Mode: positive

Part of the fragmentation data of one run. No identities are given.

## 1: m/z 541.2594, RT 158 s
541.2623 39
539.2656 100
482.2519 2
481.2638 10
343.0967 9
313.0923 3
281.1326 2
219.1087 2
181.0495 24
151.0397 2

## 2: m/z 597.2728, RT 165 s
597.2719 100
595.3014 2
595.2369 2
594.3511 4
567.2978 2
540.2729 3
539.2631 21
495.2485 2
481.2578 5
435.1666 2
417.1510 3
387.1522 2
353.1861 2
351.1808 3
351.1432 2
330.1486 2
325.1431 2
321.1300 2
267.1558 4
263.0937 2
233.0859 2
181.0486 5

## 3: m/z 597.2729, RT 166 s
597.2725 100
595.3580 2
594.3806 2
541.2769 1
540.2822 3
539.2703 14
482.2613 3
481.2610 6
451.2188 2
421.1837 2
415.1267 2
407.1586 1
355.0646 2
353.1952 3
352.1777 2
351.1734 3
306.1435 2
297.1026 1
267.1583 6
181.0495 2
179.1159 1
147.0506 1

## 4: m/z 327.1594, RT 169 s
327.1620 80
325.1977 15
325.1602 17
296.1354 5
295.1325 41
263.1090 5
245.0933 7
225.1102 5
189.0844 6
181.0445 6
175.0976 4
175.0698 5
164.0771 5
163.0761 76
157.0663 5
151.0737 14
145.0628 9
138.0592 9
137.0591 100
135.0817 9
133.0648 35
131.0513 8

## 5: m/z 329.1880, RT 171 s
329.1834 18
327.2106 14
312.1304 12
311.1264 42
283.1750 12
238.0945 9
237.0960 20
222.0694 11
210.1161 13
203.0859 9
199.0767 14
189.1275 9
188.1031 45
177.1125 18
166.0910 33
163.0749 19
151.0734 10
144.0772 86
135.0841 9
133.0849 70
89.0588 100
87.0447 11

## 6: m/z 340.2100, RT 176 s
338.2053 6
283.1568 5
243.1167 5
199.1288 6
195.0987 7
186.1248 5
181.0479 5
178.1209 6
177.1126 49
168.1054 6
167.1032 5
155.0956 11
146.0953 20
139.0737 5
134.0906 8
133.0853 91
124.0816 34
111.0735 8
102.0683 33
89.0589 100
87.0427 14
80.0543 23

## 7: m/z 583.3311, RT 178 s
583.3309 100
581.6903 1
581.2789 13
396.2027 1
395.2434 1
395.2029 4
392.1914 1
337.1628 1
323.1466 2
321.1273 1
320.1496 1
307.1554 4
285.1416 1
283.1544 1
274.0350 1
261.0757 1
221.0738 1
209.0754 3
208.0206 1
181.0504 2
165.0936 1
137.0596 1

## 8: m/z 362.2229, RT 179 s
362.2231 10
327.2012 3
221.1386 12
199.1247 15
186.1168 7
178.1162 5
177.1129 51
168.1098 5
164.1055 10
155.0997 39
151.0980 3
146.0949 11
134.0896 6
133.0855 93
124.0816 12
111.0740 7
107.0701 4
102.0672 18
91.0747 4
90.0608 5
89.0587 100
80.0542 11

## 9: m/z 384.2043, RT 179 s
384.2047 100
382.2247 1
382.1910 2
381.6960 7
373.2169 1
329.1840 1
321.1273 2
277.1004 1
237.0560 1
233.0715 1
232.1356 1
188.1019 1
183.1066 1
166.0910 4
163.0665 1
144.0756 3
142.0386 1
134.0899 1
133.0867 3
122.0609 1
107.0705 1
89.0607 4

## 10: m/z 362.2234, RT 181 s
362.2220 6
265.1679 6
243.1548 4
221.1376 10
209.1310 3
199.1263 6
181.0479 3
178.0921 3
177.1128 32
164.0996 5
155.0994 31
146.0929 8
142.0885 3
134.0863 4
133.0852 100
131.0668 3
124.0804 23
111.0703 5
102.0679 13
89.0588 51
87.0379 3
80.0534 12

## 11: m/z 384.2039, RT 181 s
384.2055 100
382.1844 3
382.1479 2
381.6918 5
365.1987 2
365.1114 2
331.1911 2
277.1423 3
254.1409 2
250.1532 2
235.1187 2
233.0758 3
210.1149 3
189.0851 2
181.0987 2
177.1152 3
166.0943 4
144.0788 2
134.0371 2
133.0859 2
91.0540 2
89.0575 2

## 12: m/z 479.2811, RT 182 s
479.2851 100
477.2305 9
419.2122 3
357.0840 4
355.1667 5
287.1263 5
284.1099 3
281.1400 5
267.1520 7
265.1393 4
265.0954 5
226.0395 3
203.0718 4
196.0869 4
193.0767 4
171.0934 5
163.0680 3
163.0329 4
149.0597 5
147.0428 5
116.0728 3
107.0467 5

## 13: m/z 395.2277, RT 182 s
393.2338 17
393.1913 15
286.1060 5
283.1732 11
265.1667 10
254.1363 12
232.1316 11
221.1399 23
210.1182 17
188.1043 27
177.1138 52
167.0912 6
166.0908 71
155.1025 12
146.0933 5
144.0789 47
134.0761 5
133.0876 45
124.0815 7
102.0691 12
89.0593 100
80.0551 8

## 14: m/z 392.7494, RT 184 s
391.2059 28
391.1516 11
384.2388 27
307.1218 9
287.1773 12
232.1270 16
221.1383 52
210.1172 17
188.1040 43
177.1134 49
175.0955 9
166.0891 35
155.0984 31
148.0920 9
146.0895 11
144.0772 54
133.0869 100
124.0828 15
108.0766 11
102.0687 19
89.0586 94
87.0415 12

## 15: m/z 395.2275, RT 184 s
393.2181 34
393.1918 24
377.1585 9
333.1856 9
232.1328 28
221.1346 20
210.1178 40
199.1255 15
197.1137 11
191.0923 10
189.1034 9
188.1023 74
177.1124 31
173.0795 12
167.0618 9
166.0899 100
164.1053 15
144.0785 94
134.0858 19
133.0865 63
122.0643 9
89.0587 99

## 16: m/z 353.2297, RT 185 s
353.2298 100
351.2120 29
351.1784 51
336.2213 4
335.2245 9
335.1878 3
325.1506 4
319.1777 3
317.1097 4
302.0185 3
285.0786 3
285.0174 3
267.0953 3
243.1375 5
241.1324 3
191.1055 3
183.0592 6
182.0488 4
181.0401 4
166.0897 3
156.0117 6
95.0855 3

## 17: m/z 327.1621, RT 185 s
325.1988 100
325.1556 21
310.1732 13
295.1400 16
291.1933 29
287.0487 11
273.1179 11
263.0801 14
249.0809 11
223.1381 14
207.1600 11
201.0804 11
193.1215 13
192.0976 17
185.0506 16
163.0754 23
153.0603 11
151.0740 16
137.0974 11
137.0598 41
135.0807 14
103.0762 12

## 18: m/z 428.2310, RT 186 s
428.2300 100
426.2409 4
425.7260 13
425.2250 2
417.7476 3
417.2386 3
403.7093 1
296.1645 1
251.0792 1
243.1225 1
232.1282 2
232.0676 2
221.1358 1
210.1172 2
188.1056 2
177.1097 1
167.0760 1
166.0900 5
144.0779 2
133.0854 8
89.0592 7
87.0428 1

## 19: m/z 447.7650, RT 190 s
445.2310 14
440.2646 24
439.7503 19
439.2487 23
436.7731 20
387.2131 15
319.1403 17
298.1687 14
262.1288 23
254.1429 27
232.1283 37
222.1467 13
210.1162 65
207.0493 24
188.1034 72
177.1116 25
166.0929 63
144.0786 21
133.0867 46
131.0685 14
127.0377 13
89.0580 100

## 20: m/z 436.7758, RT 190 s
435.2311 41
428.2718 11
349.1555 9
333.1248 13
265.1614 34
243.1478 15
232.1305 19
221.1369 25
210.1140 16
199.1238 21
188.1058 43
181.0463 9
178.1181 9
177.1139 50
175.0932 10
166.0892 57
155.1004 34
146.0951 9
144.0757 42
133.0855 100
102.0675 10
89.0581 51

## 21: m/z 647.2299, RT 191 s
647.2321 100
645.2048 6
645.0082 6
629.2161 5
463.1300 5
444.1007 5
423.0534 5
375.1002 6
367.2097 11
351.1791 10
336.1870 5
335.1803 6
331.0836 6
311.1511 6
243.0548 5
209.9772 5
189.0396 5
182.0502 7
181.0516 10
171.0630 5
119.0840 5
103.0375 5

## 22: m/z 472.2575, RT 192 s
472.2560 100
470.2589 2
469.7513 9
469.2516 13
461.7692 1
461.2632 7
450.3424 1
417.7369 1
349.1728 1
325.0834 1
283.1086 1
262.1241 1
254.1452 3
232.1286 1
210.1156 4
189.0473 2
188.1030 5
177.1105 1
166.0920 3
144.0748 1
133.0865 4
89.0605 4

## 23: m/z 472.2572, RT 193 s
472.2557 100
470.2549 7
469.7509 11
469.2602 7
469.2423 7
461.2672 6
425.1580 1
320.1862 1
303.1111 1
283.1174 2
276.1583 3
232.1276 5
221.1460 1
188.1021 5
177.1127 4
175.0980 2
167.0697 1
166.0909 2
155.0974 1
133.0867 4
95.0805 1
89.0588 4

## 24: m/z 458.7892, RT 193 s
457.1451 18
450.2747 16
438.2161 10
426.1374 9
309.1942 10
243.1522 19
232.1286 12
221.1409 33
210.1151 26
199.1264 24
188.1056 29
183.1021 12
177.1126 30
166.0890 48
155.0983 24
146.0969 13
144.0776 29
134.0834 10
133.0868 100
124.0814 14
102.0697 13
89.0588 49

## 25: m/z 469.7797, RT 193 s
468.2615 16
468.2267 16
468.1666 11
467.2585 100
467.1576 23
462.2645 15
461.7672 15
461.2641 63
449.2397 12
370.1645 15
342.1175 11
232.1325 19
221.1399 29
210.1154 11
207.0610 16
188.1044 86
181.0507 13
177.1126 40
166.0950 37
144.0764 26
133.0848 94
89.0585 52

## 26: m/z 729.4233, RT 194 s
729.4227 100
726.4709 6
652.9929 3
428.1808 3
417.1527 3
407.2131 4
405.1935 3
396.2437 5
391.1689 4
367.2503 3
367.1997 7
365.1924 4
351.2288 4
345.1306 3
247.1076 3
225.1076 4
193.0946 3
167.0670 3
163.0751 3
133.0855 3
129.1021 3
123.0447 3

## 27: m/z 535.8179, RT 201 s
533.2767 19
533.2336 26
528.3006 15
527.8184 36
527.3082 48
524.8251 14
505.2900 22
271.1314 13
262.1277 20
251.0908 14
232.1291 14
210.1182 32
199.1299 28
188.1068 31
178.1147 20
177.1127 100
144.0746 16
133.0836 85
93.0687 14
89.0585 90
87.0458 14
80.0538 20

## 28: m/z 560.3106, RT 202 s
560.3093 100
558.3126 4
557.8052 6
557.3023 10
550.3252 3
549.8229 4
549.3156 6
505.2885 1
335.1834 1
276.1550 3
254.1437 2
232.1291 3
221.1394 1
210.1181 2
188.1036 2
181.0474 1
177.1126 4
166.0894 2
144.0783 1
134.0885 1
133.0865 4
89.0606 3

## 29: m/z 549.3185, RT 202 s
549.3185 32
365.1982 5
331.1736 4
283.1754 6
276.1543 8
265.1654 9
254.1445 13
232.1303 21
221.1392 25
210.1156 61
199.1243 9
188.1038 62
178.1209 5
177.1119 47
175.0961 7
166.0905 34
144.0775 32
134.0875 7
133.0854 100
117.0905 9
107.0696 5
89.0591 80

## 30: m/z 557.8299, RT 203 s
556.2125 19
555.2877 26
555.2436 23
550.3306 31
549.8251 55
549.7675 20
549.3187 100
331.1707 23
320.1793 19
317.7136 19
294.6851 23
283.1082 31
276.1510 23
254.1436 30
232.1350 40
227.1213 19
221.1371 34
177.1089 49
166.0962 22
146.0973 26
133.0851 76
89.0594 94

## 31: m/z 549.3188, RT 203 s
549.3199 18
547.2930 21
546.2845 15
523.2694 19
475.2549 18
437.2347 15
323.0754 17
309.1585 17
293.1469 15
265.1681 23
243.1544 17
232.1253 30
210.1155 38
188.1014 60
181.0485 17
177.1127 63
166.0927 89
145.0792 19
144.0724 30
133.0849 100
90.0662 15
89.0598 93

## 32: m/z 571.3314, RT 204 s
571.3295 23
569.3498 10
568.3092 17
560.3457 12
391.1929 10
298.1731 13
276.1556 17
254.1387 37
232.1265 32
221.1528 10
210.1143 52
199.1279 10
188.1039 61
184.0735 65
177.1107 64
166.0902 51
155.1006 14
144.0786 35
134.0880 20
133.0852 100
90.0614 10
89.0596 84

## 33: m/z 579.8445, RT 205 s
579.8373 92
577.3688 30
571.8371 31
571.3304 82
335.1776 24
276.1561 21
265.1694 20
254.1509 16
243.1531 24
232.1276 60
221.1382 41
212.1333 18
210.1163 30
209.0853 27
199.1225 17
181.0471 14
177.1116 51
166.0901 16
133.0869 80
131.0736 14
124.0798 39
89.0595 100

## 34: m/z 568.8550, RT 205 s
568.8589 13
567.3019 47
566.3096 11
298.1644 15
297.1162 10
276.1565 9
265.1673 22
261.1393 12
233.1362 13
221.1356 33
210.1132 25
199.1281 16
188.1033 36
184.0711 48
177.1138 54
166.0910 34
146.0938 11
144.0776 25
134.0900 15
133.0870 91
124.9998 11
89.0597 100

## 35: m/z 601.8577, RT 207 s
601.8571 100
600.2902 15
599.3777 16
599.3389 14
594.8450 14
594.3486 35
593.8483 65
593.3443 52
591.3757 13
567.3091 14
527.3089 15
309.2028 12
303.1031 13
276.1615 24
254.1440 11
233.1368 12
221.1309 20
177.1103 27
176.1031 12
166.0896 24
133.0867 56
89.0610 64

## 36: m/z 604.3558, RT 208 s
602.3588 10
602.3268 7
601.8524 13
601.3312 10
593.8469 9
593.3404 9
287.1787 7
265.1670 21
254.1399 8
243.1495 39
221.1395 55
199.1249 32
177.1110 73
155.0968 22
146.0951 13
142.0919 9
133.0854 100
131.0741 7
102.0678 27
89.0593 61
87.0448 12
80.0571 8

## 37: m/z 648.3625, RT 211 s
648.3611 100
646.3859 12
645.8825 20
645.3477 9
638.3729 2
637.8672 5
637.3683 7
570.1296 2
353.2164 2
328.1806 2
298.1667 2
276.1563 3
265.1653 4
254.1418 2
232.1274 2
221.1392 2
210.1171 3
199.1269 2
177.1117 6
144.0784 4
133.0868 8
89.0599 9

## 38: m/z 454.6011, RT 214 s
452.9099 17
452.2678 30
435.2688 6
232.1272 11
221.1299 9
215.1288 28
210.1148 10
199.1257 23
189.1054 6
188.1028 11
177.1117 41
168.1092 14
166.0895 25
155.1001 13
146.0933 21
144.0754 35
134.0936 6
133.0867 100
124.0821 22
102.0684 16
89.0587 61
80.0559 17

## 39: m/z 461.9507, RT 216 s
459.2177 5
221.1388 12
207.0518 4
199.1237 10
190.1175 4
177.1123 54
175.0999 4
168.1047 22
166.0941 5
164.1062 5
155.0989 40
146.0929 12
134.0876 5
133.0855 100
131.0685 5
124.0799 43
117.0886 7
111.0732 5
102.0680 32
89.0588 55
87.0437 11
80.0546 20

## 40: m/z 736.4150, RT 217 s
736.4131 100
734.4337 24
733.9336 29
733.4003 8
726.4349 2
725.4201 5
703.9272 2
415.1598 2
405.2210 2
392.2174 2
375.1211 2
301.0976 2
276.1558 2
232.1257 3
221.1370 2
199.1221 2
188.1032 2
177.1107 2
133.0818 4
89.0587 6
86.0919 2
85.0640 2

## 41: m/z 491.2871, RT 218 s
473.2682 4
232.1284 10
221.1385 15
210.1194 7
199.1244 18
188.1043 17
178.1134 7
177.1122 47
168.1076 11
166.0903 12
164.1038 4
155.0988 33
146.0926 24
144.0792 10
137.0614 5
133.0853 100
124.0803 34
111.0723 6
102.0678 37
89.0591 92
87.0420 14
80.0545 24

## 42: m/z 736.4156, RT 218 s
736.4150 100
734.4376 30
733.9375 35
733.8666 6
733.4075 9
725.4249 9
435.2298 6
393.1834 5
351.2109 9
283.1736 11
265.1956 5
265.1625 14
243.1518 17
232.1298 6
221.1382 20
199.1251 9
177.1112 16
155.1009 5
133.0868 36
131.0727 7
124.0848 8
89.0593 16

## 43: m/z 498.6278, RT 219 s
496.9378 13
496.6006 44
437.2384 10
349.1804 13
232.1311 40
221.1395 27
210.1175 29
199.1308 15
188.1016 26
177.1109 72
175.0962 11
168.1069 18
166.0898 52
155.1017 33
146.0931 12
144.0769 56
133.0851 94
124.0826 15
102.0678 23
89.0593 100
87.0428 11
80.0515 15

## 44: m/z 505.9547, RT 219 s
503.2444 10
265.1492 9
254.1406 19
232.1287 14
221.1384 18
221.1150 19
210.1144 22
199.1262 18
188.1042 46
177.1115 37
175.0975 9
168.1061 9
166.0921 56
155.0978 9
146.0941 12
144.0769 35
134.0831 9
133.0865 100
124.0784 14
102.0687 17
89.0589 85
80.0537 21

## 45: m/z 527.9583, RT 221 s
527.9578 100
526.2853 54
525.9537 51
525.2763 9
254.1438 17
251.0757 8
221.1429 8
210.1181 9
199.1276 10
188.1031 30
178.1143 7
177.1103 23
168.1077 13
166.0888 32
155.1006 20
146.0952 24
144.0778 18
133.0851 58
124.0795 16
102.0684 16
89.0583 42
87.0458 8

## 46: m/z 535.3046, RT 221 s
533.6339 26
533.2821 44
532.6094 33
463.2771 16
276.1533 20
265.1497 20
254.1425 30
251.0809 20
232.1259 40
221.1348 22
210.1181 50
199.1242 41
188.1039 62
177.1105 53
177.0560 17
175.0824 24
166.0912 93
144.0797 23
137.0633 19
133.0858 86
124.0782 27
89.0582 100

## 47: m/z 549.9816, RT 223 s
547.2772 19
419.2283 15
309.1970 14
276.1549 19
265.1616 18
265.1499 15
254.1397 20
235.7936 15
232.1303 15
221.1386 40
210.1175 30
199.1271 21
188.1038 61
177.1117 90
166.0917 35
155.0994 36
146.0927 20
144.0774 25
133.0840 88
124.0806 22
102.0673 41
89.0590 100

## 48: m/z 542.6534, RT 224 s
539.2780 12
482.7772 11
409.0932 13
353.2130 12
326.1734 11
254.1388 12
232.1301 31
221.1376 28
210.1214 20
201.1462 18
188.1018 16
178.1144 12
177.1131 21
168.1093 24
167.0680 17
166.0905 36
144.0749 18
133.0845 100
124.0804 33
107.0731 11
102.0675 23
89.0592 44

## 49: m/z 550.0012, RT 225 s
547.2880 12
265.1630 11
243.1516 7
221.1385 36
219.1141 6
210.1197 7
199.1258 56
190.1219 9
188.1028 7
177.1117 75
168.1081 8
155.0995 43
146.0934 19
134.0894 12
133.0866 100
131.0688 10
124.0811 35
117.0918 7
102.0668 15
89.0593 82
87.0429 7
80.0551 17

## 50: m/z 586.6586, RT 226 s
586.6552 100
584.9878 27
584.6520 31
584.2308 7
583.2976 15
455.2533 9
285.8711 8
265.1686 10
265.1378 9
259.0832 10
254.1438 18
232.1303 22
221.1387 15
210.1177 12
199.1249 9
188.1053 24
177.1092 25
166.0880 13
164.1035 8
133.0844 45
102.0647 12
89.0601 27

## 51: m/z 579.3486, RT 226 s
577.3336 21
577.3097 20
371.2223 11
243.1483 18
235.7921 14
232.1290 18
221.1376 50
199.1248 53
188.1042 30
177.1116 87
168.1088 18
166.0898 16
155.0986 62
146.0941 25
133.0853 100
131.0683 12
124.0820 36
117.0903 16
102.0665 22
89.0599 76
87.0427 34
80.0534 28

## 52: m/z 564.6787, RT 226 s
415.2215 6
335.1869 10
265.1647 7
243.1471 7
221.1414 37
212.1345 11
199.1278 33
190.1188 7
181.0629 6
178.1146 10
177.1131 42
168.1062 17
164.1050 9
155.1004 14
155.0066 7
146.0974 14
133.0849 100
124.0837 20
103.0698 6
102.0679 21
89.0604 31
87.0424 10

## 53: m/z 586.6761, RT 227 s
584.9926 25
584.6472 34
376.1977 12
265.1508 14
254.1411 16
232.1265 21
221.1397 47
210.1150 28
201.1509 12
199.1267 18
188.1009 27
178.1178 14
177.1130 57
168.1043 23
166.0891 29
155.0996 32
133.0848 84
124.0804 16
117.0901 20
102.0682 23
89.0588 100
87.0448 29

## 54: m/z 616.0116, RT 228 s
616.0147 100
614.3420 41
613.9986 45
558.0230 25
540.0145 19
450.0084 16
413.9730 18
393.9706 35
289.9427 51
269.9352 39
265.1646 19
247.9330 30
246.9208 32
245.9385 49
243.9409 24
210.9154 19
199.1225 17
177.1120 80
166.0904 17
155.1012 25
133.0863 74
89.0572 25

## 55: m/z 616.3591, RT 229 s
614.3354 56
614.0027 32
558.0168 35
540.0040 73
477.9916 40
475.9894 25
413.9807 25
329.9601 29
289.9444 29
287.9421 30
252.9336 25
248.9168 36
247.9361 34
246.9208 29
245.9346 100
244.9234 35
243.9415 39
221.1366 26
210.1150 28
177.1125 56
133.0854 34
89.0588 51

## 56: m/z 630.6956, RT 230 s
629.0090 30
628.3423 23
627.3738 39
627.3394 46
472.2663 24
401.2079 21
337.1631 22
287.1428 22
280.1609 26
276.1594 27
254.1434 33
243.1454 26
226.0855 29
221.1287 22
219.1342 27
177.1108 87
166.0887 39
146.0993 38
133.0845 46
124.0821 43
89.0580 100
87.0441 44

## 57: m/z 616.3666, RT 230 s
540.0116 88
477.9923 50
475.9839 51
415.9703 37
413.9781 67
393.9750 32
331.9524 57
311.9439 28
290.9283 27
289.9395 41
288.9375 30
287.9473 75
274.9239 28
265.9483 30
247.9292 100
246.9203 48
245.9378 78
243.1471 30
201.1470 30
177.1124 42
133.0867 38
89.0625 40

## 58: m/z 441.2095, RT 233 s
441.2116 100
439.3495 2
439.2335 10
424.2302 3
415.2867 3
305.0756 3
286.0436 2
283.1396 3
281.0831 2
267.1178 4
263.0867 3
239.1458 3
235.1392 2
211.0932 3
207.0677 2
203.1050 3
197.1604 3
197.0787 3
176.1119 3
153.0867 2
144.0845 2
127.0722 2

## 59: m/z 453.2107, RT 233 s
453.2115 72
451.2651 100
451.1909 15
450.2560 8
433.2573 5
393.2227 10
349.1992 6
337.1697 4
336.1838 4
335.1792 18
284.1442 4
267.1585 4
265.1007 5
261.0531 5
225.1050 5
209.0763 19
195.0296 4
190.1616 5
171.1020 6
167.0618 4
143.0799 5
133.0852 7

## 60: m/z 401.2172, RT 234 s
401.2130 100
399.2119 17
383.2280 11
369.2381 12
366.9957 9
275.1365 12
245.0853 16
241.0426 11
235.1130 10
231.1202 9
225.1245 9
213.0981 10
194.9888 10
189.1159 12
171.0993 13
145.1004 12
133.0825 14
125.0941 26
121.1000 13
102.0675 9
97.1006 22
83.0851 16

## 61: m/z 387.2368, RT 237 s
387.2402 100
385.2954 13
385.2419 16
379.1574 11
371.2013 12
368.2172 8
325.1090 10
271.1775 9
256.1568 8
179.0747 9
172.1092 9
171.1013 19
167.1068 15
165.1270 8
153.0932 16
141.0886 8
137.1015 9
127.1207 8
125.0969 20
107.0861 21
99.0440 9
79.0551 8

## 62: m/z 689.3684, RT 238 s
689.3664 100
687.3464 11
686.4147 13
596.4695 7
538.6188 7
504.2172 7
495.1119 9
460.1608 6
457.1699 9
443.2333 7
442.2061 8
387.2551 7
361.1572 12
356.1295 7
349.1900 7
302.1002 6
277.1029 7
271.1207 7
269.1040 9
231.0548 7
185.0130 7
89.0591 12

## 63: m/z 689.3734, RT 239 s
689.3740 100
687.3315 16
687.2553 10
675.3461 9
658.0068 14
615.1522 15
576.2888 9
536.2930 8
443.1890 21
441.2094 9
405.2678 8
403.2634 12
395.2187 10
349.2033 15
347.1789 14
335.2185 15
325.2294 8
312.1811 9
250.0839 9
177.0612 8
155.1039 10
149.0956 9
